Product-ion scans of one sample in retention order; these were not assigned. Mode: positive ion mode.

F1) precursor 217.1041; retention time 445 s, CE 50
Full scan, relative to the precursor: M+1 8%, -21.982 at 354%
mass: [217.105, 94.655, 201.375, 194.053, 58.985, 69.374]
rel: [100.0, 72.4, 69.6, 65.8, 64.1, 62.5]

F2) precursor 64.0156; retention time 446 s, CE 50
mass: [43.167, 47.125, 55.489, 58.584]
rel: [100.0, 99.1, 97.5, 92.2]

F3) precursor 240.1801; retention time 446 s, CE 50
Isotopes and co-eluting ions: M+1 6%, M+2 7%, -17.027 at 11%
mass: [62.800, 203.080, 190.993, 191.173, 68.709]
rel: [100.0, 76.7, 76.5, 76.2, 70.4]

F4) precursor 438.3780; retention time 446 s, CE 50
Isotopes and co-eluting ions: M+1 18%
mass: [417.337, 247.828, 77.988, 50.026]
rel: [100.0, 98.1, 97.9, 95.7]

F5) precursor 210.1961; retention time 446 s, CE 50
mass: [84.809, 87.244, 138.979, 60.253]
rel: [100.0, 91.7, 91.7, 86.9]

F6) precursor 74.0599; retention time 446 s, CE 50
mass: [46.065, 74.060]
rel: [100.0, 4.8]

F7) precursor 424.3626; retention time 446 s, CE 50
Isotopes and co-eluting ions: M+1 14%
mass: [411.000, 114.868, 132.029, 92.284, 65.214, 96.591, 193.713, 304.411]
rel: [100.0, 97.8, 85.6, 81.4, 76.7, 76.3, 71.9, 69.7]

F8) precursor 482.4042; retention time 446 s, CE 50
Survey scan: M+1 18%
mass: [148.729, 274.726, 158.239, 89.060, 239.560, 82.919, 53.612, 336.533]
rel: [100.0, 87.9, 83.5, 80.0, 75.3, 74.6, 74.1, 71.5]

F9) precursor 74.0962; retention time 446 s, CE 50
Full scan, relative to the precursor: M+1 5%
mass: [74.096, 46.065]
rel: [100.0, 10.4]

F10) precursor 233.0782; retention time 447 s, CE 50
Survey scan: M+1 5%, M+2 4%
mass: [140.146, 104.118, 87.293]
rel: [100.0, 77.1, 72.7]

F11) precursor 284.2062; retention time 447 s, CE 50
mass: [132.742, 182.462, 256.447, 107.679, 147.301, 52.306, 154.592]
rel: [100.0, 95.1, 90.1, 89.2, 83.2, 81.1, 80.5]

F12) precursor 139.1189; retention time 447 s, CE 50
mass: [139.123, 92.110, 111.091, 98.096, 70.065, 124.099, 121.039]
rel: [100.0, 14.7, 12.3, 10.4, 5.9, 4.7, 4.4]

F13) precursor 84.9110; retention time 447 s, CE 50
mass: [84.911]
rel: [100.0]

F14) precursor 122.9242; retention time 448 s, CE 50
mass: [76.094, 80.049, 55.977]
rel: [100.0, 47.1, 12.3]

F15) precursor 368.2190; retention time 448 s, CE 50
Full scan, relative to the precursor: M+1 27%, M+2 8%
mass: [94.609, 57.692, 94.601, 85.705, 71.540, 79.059, 79.399, 56.527, 77.384, 79.600]
rel: [100.0, 98.9, 98.2, 95.1, 85.9, 83.3, 81.2, 81.1, 78.1, 77.8]

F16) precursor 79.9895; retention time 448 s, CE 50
mass: [40.524, 44.321, 40.514, 42.135]
rel: [100.0, 98.6, 89.7, 87.5]

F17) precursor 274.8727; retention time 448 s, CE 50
mass: [122.924, 74.124, 164.180, 189.448, 144.237]
rel: [100.0, 38.0, 37.1, 34.8, 33.4]

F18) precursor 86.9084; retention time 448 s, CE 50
mass: [86.908, 66.693]
rel: [100.0, 2.5]

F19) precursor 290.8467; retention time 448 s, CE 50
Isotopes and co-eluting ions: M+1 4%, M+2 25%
mass: [122.924, 125.441, 94.904, 115.173, 114.394, 55.738]
rel: [100.0, 8.5, 7.7, 7.5, 6.5, 6.3]

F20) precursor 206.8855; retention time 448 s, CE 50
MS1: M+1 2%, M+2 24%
mass: [122.925, 126.443, 193.612, 68.186, 59.808, 91.934, 115.145, 79.381]
rel: [100.0, 35.6, 31.4, 29.8, 29.7, 29.6, 29.4, 25.6]

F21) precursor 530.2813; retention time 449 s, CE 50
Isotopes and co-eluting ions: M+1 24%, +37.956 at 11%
mass: [110.071, 220.108, 126.865, 71.918, 127.986, 65.900]
rel: [100.0, 63.3, 45.9, 44.1, 42.5, 38.6]

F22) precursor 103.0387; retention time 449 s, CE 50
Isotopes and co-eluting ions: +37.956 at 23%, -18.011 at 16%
mass: [86.097, 58.065, 43.018, 99.901]
rel: [100.0, 65.4, 46.6, 40.1]

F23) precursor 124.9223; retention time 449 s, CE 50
mass: [40.961, 86.075]
rel: [100.0, 8.9]

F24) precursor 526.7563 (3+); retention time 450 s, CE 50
mass: [1354.440, 166.103, 336.626, 206.888, 500.032, 247.697, 170.069, 300.557, 150.097]
rel: [100.0, 84.3, 83.8, 83.5, 83.1, 78.5, 77.7, 74.3, 71.0]

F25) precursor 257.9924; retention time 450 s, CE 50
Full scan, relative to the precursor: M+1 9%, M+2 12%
mass: [179.619, 55.195, 65.480, 52.911, 216.332, 65.253, 99.043, 116.223, 64.524, 53.014]
rel: [100.0, 95.8, 93.3, 88.8, 84.0, 82.6, 79.5, 78.1, 77.5, 68.2]

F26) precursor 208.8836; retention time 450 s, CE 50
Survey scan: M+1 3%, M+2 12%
mass: [124.922, 57.014, 103.139, 144.107, 129.043]
rel: [100.0, 56.2, 54.8, 50.3, 50.2]

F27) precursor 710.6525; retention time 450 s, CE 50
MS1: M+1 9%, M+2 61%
mass: [122.924, 206.886, 651.917, 679.329]
rel: [100.0, 48.3, 10.7, 10.0]

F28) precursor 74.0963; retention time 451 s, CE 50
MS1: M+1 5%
mass: [74.096, 46.065]
rel: [100.0, 12.4]

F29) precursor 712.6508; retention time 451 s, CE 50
mass: [122.924, 206.887, 124.923, 208.884, 443.497, 100.052, 175.067, 120.149]
rel: [100.0, 49.7, 26.6, 17.1, 16.9, 15.2, 14.6, 14.2]

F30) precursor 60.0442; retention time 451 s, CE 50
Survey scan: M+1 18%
mass: [60.044, 43.018]
rel: [100.0, 35.1]

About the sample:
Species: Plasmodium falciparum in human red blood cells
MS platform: Thermo Orbitrap Exploris 240
Sample: health: infected; strain: PfD7-GFP; treatment: vehicle (DMSO); time: 8 h; material: red blood cells; chromatography: HILIC; Atlantis Premier BEH Z-HILIC (100 x 2.1mm, 1.7um)
Data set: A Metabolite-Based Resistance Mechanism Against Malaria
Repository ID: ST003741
